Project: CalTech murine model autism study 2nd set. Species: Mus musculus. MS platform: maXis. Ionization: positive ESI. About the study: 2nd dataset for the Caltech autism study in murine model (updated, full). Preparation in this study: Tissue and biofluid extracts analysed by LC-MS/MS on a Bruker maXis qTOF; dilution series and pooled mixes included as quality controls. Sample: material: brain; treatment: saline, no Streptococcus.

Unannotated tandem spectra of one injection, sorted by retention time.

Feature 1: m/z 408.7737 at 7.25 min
124.9988	32
137.0018	21
163.0198	18
184.0718	43
185.0150	24
195.0680	19
196.0744	19
198.9662	20
213.0505	19
231.0422	18
233.1053	25
239.0638	24
249.0738	20
284.9941	19
295.1945	19
313.2007	47
331.2148	97
339.2151	36
339.2447	19
341.1743	20
343.2060	29
344.1970	22
359.2092	21
361.2032	100
362.1988	41
363.2018	21
364.2642	24
365.0162	21
367.1968	72
369.2264	21
375.2853	24
375.7788	21
383.8495	20
387.8671	19
395.7749	34
399.0649	19

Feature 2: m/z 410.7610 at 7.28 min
142.9974	13
174.9279	14
174.9928	15
183.0776	17
184.0743	26
189.0095	14
191.0004	14
206.1612	12
211.0711	14
213.9810	17
215.0967	13
221.1687	19
236.8825	21
237.0885	17
239.9617	15
250.1772	23
251.1777	18
255.0970	13
261.2177	13
274.1232	20
321.0538	15
331.2127	14
332.2260	13
335.9825	22
336.9081	13
339.2395	26
343.1943	88
344.2016	52
349.2253	17
361.2065	100
362.2635	20
363.2030	14
369.1983	19
400.7838	14
401.7954	13
410.7642	86

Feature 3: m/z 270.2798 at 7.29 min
194.9071	9
195.1468	8
223.0359	12
246.9897	8
253.1339	8
270.2761	100

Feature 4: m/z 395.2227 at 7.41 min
115.9585	10
130.9848	11
131.0017	12
133.9878	12
140.9828	11
143.9830	11
149.0084	19
156.9749	10
158.9959	16
173.0140	23
174.9840	13
175.0068	20
186.9776	17
189.0069	29
210.1183	12
214.0546	11
281.0586	12
284.1059	13
301.1309	12
304.1873	14
305.2451	11
325.9124	11
331.2176	27
332.1787	16
348.1568	11
349.1917	28
350.1822	17
367.2002	41
368.2063	25
369.1975	34
372.2065	100
373.2117	12
374.2044	12
390.2177	14
393.2390	14
393.3401	20

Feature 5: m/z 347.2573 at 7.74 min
136.0589	6
165.0828	10
182.8155	7
205.1199	7
227.0929	11
248.9336	5
258.2273	6
259.1181	7
294.9362	5
304.2375	3
312.9267	8
328.9348	3
347.2565	100

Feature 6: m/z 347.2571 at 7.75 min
136.0581	7
151.0598	6
157.1226	6
213.0388	8
230.1394	5
264.2624	12
265.9615	9
284.9316	6
306.1410	10
317.1885	4
322.4023	6
329.0453	6
335.9380	7
347.2564	100

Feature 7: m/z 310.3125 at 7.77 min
83.0869	9
97.0638	8
103.9788	9
109.0996	7
125.1342	11
127.1455	10
132.9965	12
135.1181	8
181.8785	12
205.2014	11
217.9495	11
223.9201	7
233.2212	11
240.9123	9
255.9096	10
271.2604	5
275.2736	9
276.2765	5
293.2806	9
308.1981	10
310.3135	100

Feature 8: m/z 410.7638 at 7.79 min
86.0948	24
99.1200	7
140.0656	7
161.0107	8
163.0171	10
169.0747	8
170.0958	12
172.9532	9
174.9870	10
184.0790	7
189.0453	10
216.9792	7
224.1203	7
233.9674	8
255.1245	8
331.2204	13
332.2114	7
333.2152	7
339.2199	8
343.1928	83
345.1997	7
346.1454	8
356.2203	13
358.1666	8
358.1974	8
359.1923	7
359.2554	11
361.2106	43
362.2161	24
363.2123	7
367.1849	10
368.1992	21
369.1357	10
391.3304	9
399.7797	10
410.7645	100

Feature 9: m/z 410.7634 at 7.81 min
86.0968	27
97.1003	11
118.9197	8
125.0027	5
167.9993	8
169.0278	7
176.9878	6
181.0255	6
183.0643	5
189.0077	5
191.0217	6
208.9864	6
210.0536	6
216.9805	6
228.9772	6
235.8788	6
261.0732	6
263.0948	6
294.3228	7
301.1903	6
313.2061	9
327.1941	7
331.2249	12
339.2063	6
343.1469	14
343.1930	100
344.1970	27
346.7184	6
349.1959	12
357.2323	6
358.1698	6
361.2052	50
385.7585	6
391.2529	8
408.7388	6
410.7684	51

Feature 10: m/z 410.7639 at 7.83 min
111.1172	14
124.9995	23
137.0000	9
157.0130	10
163.0180	24
175.1254	9
184.0749	33
190.9989	9
191.1066	8
193.0527	8
209.0484	13
213.0063	12
213.0290	10
214.0477	11
234.9940	9
253.1593	9
258.9882	10
263.2855	9
313.3459	8
319.3147	10
321.2051	8
322.8356	10
331.2152	12
332.2034	16
341.2111	12
343.1942	85
344.1860	13
357.2258	12
358.2389	9
361.2035	73
362.2115	19
366.7811	8
367.1966	21
368.1124	10
385.7599	19
410.7668	100

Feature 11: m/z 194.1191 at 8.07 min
135.0458	33
136.0492	9
137.0437	5
154.9700	15
170.9794	9
189.9599	9
194.1198	100

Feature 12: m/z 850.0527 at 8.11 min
146.1065	5
184.0708	10
243.9444	5
246.9240	10
247.9460	9
248.9180	10
257.9387	7
277.9079	5
305.9775	13
317.9422	5
319.9340	6
393.0124	6
393.2474	6
408.9903	5
411.9301	7
431.9533	7
435.9436	5
452.9290	9
478.3271	13
498.4002	5
504.3463	8
563.9660	6
579.1071	6
661.5008	6
675.9883	23
678.9797	5
758.5286	6
807.9384	14
807.9965	100
809.0105	27
810.0200	11
814.5009	6
831.4319	7
835.5156	14
836.5648	5
850.0446	36

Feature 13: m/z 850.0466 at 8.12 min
153.0069	4
175.9910	4
184.0763	17
186.0802	4
228.9267	3
248.9174	4
299.9201	4
300.9745	4
305.9925	8
328.8222	4
355.9434	5
382.1128	4
387.2527	5
391.9578	5
426.2242	4
439.3559	4
463.9460	5
518.2610	4
543.9565	4
562.8639	4
675.7961	4
675.9745	7
677.0059	4
694.0009	4
700.2953	5
768.5954	4
769.0479	4
783.5878	4
788.7512	4
793.1777	4
797.3949	6
808.0044	100
808.9953	8
846.5801	5
848.4882	4
850.0527	39

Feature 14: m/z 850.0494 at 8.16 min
144.0793	5
146.9785	9
150.9929	6
175.9848	9
184.0686	12
199.9386	5
221.0681	7
226.2803	10
233.1694	5
243.9679	5
245.9460	6
246.9333	9
252.9767	5
275.0129	7
284.0064	11
304.8354	5
305.9852	10
383.9997	7
471.9648	6
500.9997	5
504.3444	5
543.9641	6
554.0027	5
558.6965	6
623.8718	5
627.5450	6
651.5383	7
675.9652	15
788.1802	7
806.2267	6
808.0016	100
808.9943	29
829.9561	5
834.4195	7
848.4031	7
850.0571	34

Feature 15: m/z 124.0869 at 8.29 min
115.9630	10
116.9706	9
124.0853	100

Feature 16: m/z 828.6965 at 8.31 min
101.0685	8
151.1143	8
155.0170	7
184.0735	50
232.9815	7
252.2653	12
253.2721	14
264.2177	8
264.2723	100
265.2741	12
272.0705	8
282.2802	34
339.2834	7
384.4034	9
459.8407	9
478.3394	7
506.2015	8
508.3804	8
549.4841	7
618.6144	8
630.6188	34
631.6276	19
632.6257	13
633.6500	8
645.6553	9
647.5005	24
648.6259	47
649.5780	8
649.6297	14
756.5221	7
757.5378	7
810.6814	35
811.6786	26
817.4758	10
826.4849	11
826.5686	7

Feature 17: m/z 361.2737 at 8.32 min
144.1287	18
181.0125	12
219.8695	9
276.1055	13
299.8926	13
301.1980	11
301.7227	16
313.2690	11
314.7520	8
321.2443	8
327.2858	8
341.2199	12
351.3034	12
359.2346	30
361.2707	100

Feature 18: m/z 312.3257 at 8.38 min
112.9097	5
149.0614	6
222.8960	5
239.0573	4
248.9359	5
252.0293	5
270.2716	4
272.2868	8
279.1704	14
309.7759	4
310.2405	5
312.3300	100

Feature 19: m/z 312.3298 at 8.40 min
83.0231	8
88.0764	7
102.0890	7
122.9606	6
141.0819	6
141.9846	5
149.0581	6
176.9227	5
181.0629	7
181.0857	7
184.8905	6
190.9010	11
193.1204	11
193.9873	9
194.9302	6
217.9440	6
229.0720	7
270.2817	6
271.2774	7
275.9323	8
279.1652	14
280.1650	6
282.0323	5
288.9554	6
310.1880	6
312.3292	100

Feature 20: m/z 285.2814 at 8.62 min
81.0636	4
83.0824	19
88.0487	11
89.0635	7
97.0930	8
103.0638	7
103.0791	7
121.1042	9
122.1019	11
125.1010	15
163.1137	10
163.1509	7
183.9937	7
193.0114	9
199.9677	9
210.8864	11
223.8684	4
231.2256	9
233.2157	8
233.9022	10
243.8851	6
261.8933	12
268.1063	8
280.8743	11
285.2834	100

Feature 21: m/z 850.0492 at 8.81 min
121.1080	5
142.9947	4
175.9904	8
184.0744	11
208.9658	5
242.8705	4
245.9390	5
259.1848	4
262.9315	4
267.2713	4
283.9943	7
305.9793	7
313.1651	6
320.9199	8
328.9685	4
451.9520	9
505.0242	5
553.0203	4
563.9566	5
576.4962	5
599.5006	4
635.7448	4
637.7993	7
655.9718	4
675.9830	6
676.9813	7
693.9899	6
739.4095	6
739.4222	7
782.5709	4
807.8702	7
807.9965	100
809.0051	12
810.0038	5
845.0270	5
850.0532	41

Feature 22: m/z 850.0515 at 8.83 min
91.0548	3
116.0750	6
125.0952	3
133.0990	3
135.0816	3
155.0082	4
184.0699	9
230.9358	4
248.9149	4
265.2568	5
272.7881	6
292.0793	4
317.9434	4
339.0209	3
431.9482	5
517.4389	3
535.2626	3
541.9650	6
543.9658	4
563.9648	4
576.2295	3
674.4497	4
675.9472	4
675.9825	11
693.9767	3
721.4727	3
780.5674	3
806.7381	3
807.1976	4
808.0033	100
808.9593	5
808.9965	5
809.0313	4
809.9970	3
847.7900	5
850.0446	39

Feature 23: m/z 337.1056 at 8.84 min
126.0542	8
184.0771	14
197.0633	11
203.8816	8
213.9524	8
269.9807	6
298.2861	6
298.3258	10
319.7960	11
321.3157	7
331.8772	6
335.2018	7
335.2630	7
337.1037	100

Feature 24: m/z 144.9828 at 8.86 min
84.9606	11
117.9602	18
118.9704	6
121.9673	100
123.9593	6
131.9690	8

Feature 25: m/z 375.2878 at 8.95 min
77.0052	11
190.8677	11
200.8615	9
206.8728	6
283.8473	7
301.0643	12
330.4035	8
331.2225	9
334.0681	9
357.2959	13
372.9735	10
373.2230	10
375.2901	100

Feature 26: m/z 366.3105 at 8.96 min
85.1053	5
104.1045	5
109.0970	7
125.0032	10
126.0035	6
145.8158	9
184.0751	100
185.0738	6
203.1314	8
207.0963	8
209.0735	8
264.2087	5
264.2415	8
264.2696	99
265.2745	11
267.2730	5
284.2967	13
287.9935	7
309.1127	8
309.3044	7
320.8304	5
336.0363	6
336.2810	7
336.8662	6
347.2014	7
356.2963	8
357.3044	46
357.8050	36
358.2851	16
364.3106	7

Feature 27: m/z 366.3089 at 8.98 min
79.0551	4
125.0013	7
139.0986	3
184.0749	100
185.0688	3
186.0768	3
193.1242	3
204.0823	4
217.9581	2
262.7783	3
263.1033	2
263.7349	2
264.2711	61
265.2849	7
266.1865	5
268.2609	2
284.3010	2
286.3057	3
290.2840	4
302.8038	3
310.8480	3
325.3019	3
333.8154	3
334.3558	3
334.7117	1
339.8413	3
341.9206	3
345.0522	4
357.3006	29
357.8083	3
359.2396	3

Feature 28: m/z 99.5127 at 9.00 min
88.0240	38
92.9340	22
97.0107	100

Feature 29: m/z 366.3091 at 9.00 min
82.0617	2
85.1018	3
86.0969	10
96.0792	2
125.0000	10
126.0592	3
129.1030	2
138.0495	3
151.0867	3
183.9823	3
184.0741	100
184.2236	2
185.0785	17
189.1325	3
194.1821	3
197.9948	2
220.9405	2
222.2212	2
223.1591	2
229.0528	2
264.2293	2
264.2692	57
265.2732	13
266.2865	2
267.2287	3
268.2739	2
284.3012	7
286.2902	3
324.2213	2
333.2781	2
357.2505	2
357.3025	18
357.8051	13
358.2963	2
360.0599	2
361.7982	2

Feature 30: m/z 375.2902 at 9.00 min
147.0600	5
196.8884	8
197.9249	4
310.7252	7
373.2318	6
375.2885	100

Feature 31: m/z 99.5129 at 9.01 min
74.9382	26
79.0180	19
88.0044	19
88.0230	25
92.9499	29
94.9432	18
97.0109	100

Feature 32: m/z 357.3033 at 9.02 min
89.0583	11
99.0611	7
115.9535	7
115.9630	8
163.0738	12
184.0747	100
247.2474	9
248.8762	6
251.1220	7
264.2703	69
265.2688	27
266.2852	9
267.2621	9
278.9137	8
315.7160	9
330.8127	5
333.8373	9
335.8192	12
354.1759	11
355.2782	7
357.3069	20

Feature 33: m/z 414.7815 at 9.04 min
160.9928	8
163.0069	14
168.0919	8
174.9889	7
184.0739	71
191.0100	8
199.0601	7
208.0293	14
215.9725	9
220.0254	7
235.0542	11
236.9445	7
246.9053	8
248.0546	7
262.9554	7
293.0039	8
300.1581	12
339.1808	8
361.1919	10
364.2434	13
385.2789	7
387.7619	7
392.7728	18
394.2685	23
394.3564	10
395.2093	8
395.2643	16
395.7656	9
395.8876	10
401.2681	7
403.2744	100
403.7663	26
404.2406	8
404.2820	16
404.7770	11
405.2736	11

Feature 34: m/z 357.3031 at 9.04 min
109.0958	8
115.9635	11
125.0036	13
154.9406	10
184.0733	100
185.0508	7
189.1645	5
218.1305	6
264.2667	43
265.2628	12
278.2571	5
293.3630	11
297.2263	6
310.8436	5
311.2038	8
312.8597	7
320.6940	8
332.3078	7
351.8246	12

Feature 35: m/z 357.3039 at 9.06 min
81.0717	7
86.0983	9
98.9828	9
115.9637	8
124.9997	18
139.1456	9
163.1540	10
166.0663	8
184.0024	6
184.0726	100
214.8710	5
222.2151	8
237.1037	7
264.2227	5
264.2699	47
265.2733	21
284.0944	5
284.2971	17
292.2946	7
331.8888	9
353.8252	7
354.8313	6
355.2813	21

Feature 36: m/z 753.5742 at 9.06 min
86.0961	2
124.9989	3
146.9857	3
184.0750	100
185.0810	3
279.2648	1
364.2662	3
365.2727	2
389.3043	17
390.3060	2
512.3120	1
570.5264	7
571.5213	2
611.5377	4
612.5435	3
613.5525	1
694.5148	8
695.4006	1
695.5247	3
696.5320	1
721.5507	1

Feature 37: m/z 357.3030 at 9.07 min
85.1005	6
97.0114	6
118.0831	4
125.0020	7
135.9750	7
151.0118	4
168.1054	2
176.0972	4
184.0127	5
184.0443	5
184.0733	100
185.0612	4
217.1360	5
261.9006	3
264.2677	26
265.2083	6
265.2728	10
266.2799	3
267.2720	4
303.3168	5
310.3077	4
323.2668	3
334.7998	2
338.3396	4
355.2712	8
357.3035	13

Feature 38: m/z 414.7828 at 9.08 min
97.0642	9
125.0019	13
135.0027	7
163.0192	7
167.0364	15
184.0453	8
184.0745	58
189.0017	9
198.0446	7
218.0451	8
222.0408	8
258.0046	13
287.1591	14
311.1268	14
346.1810	9
357.2513	8
362.1748	9
367.1937	8
381.7573	9
382.8856	8
385.2693	18
392.7735	9
393.7741	8
394.2632	28
395.2720	12
395.7681	9
401.7640	8
402.2696	8
403.2744	100
403.7768	68
404.2747	38
404.7555	17
405.2779	25
407.2607	7
412.2877	7
412.7661	8

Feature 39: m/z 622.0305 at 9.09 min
123.9976	3
162.9702	3
224.1680	3
241.9426	3
247.9292	3
269.9372	4
278.9998	3
280.2359	3
286.9440	3
288.9297	3
289.9442	3
291.9226	3
306.9443	3
319.9956	3
331.9554	3
333.9545	4
353.9503	3
385.2850	3
389.2320	3
393.9498	3
393.9825	3
411.2746	3
423.2458	3
455.9892	5
458.9918	3
475.9837	3
478.9600	3
481.9785	3
519.9421	3
540.0125	11
558.0197	3
573.3672	3
602.0274	9
619.3642	7
620.3685	7
622.0289	100

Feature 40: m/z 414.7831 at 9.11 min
86.0955	14
125.0025	23
164.9983	10
168.9942	9
172.0064	9
183.0370	12
184.0737	100
185.0787	18
197.9989	14
205.0560	10
217.0785	13
220.0244	9
222.0989	12
240.0923	9
247.0787	9
258.0039	14
260.2478	10
270.1458	16
271.0016	12
291.2227	10
294.1555	28
295.1625	17
329.1602	9
354.1488	9
358.1683	9
370.2735	11
385.3048	10
394.2677	19
394.7739	26
395.2681	20
401.7723	13
403.2678	85
403.7710	74
404.2713	46
404.7794	16
405.2812	14
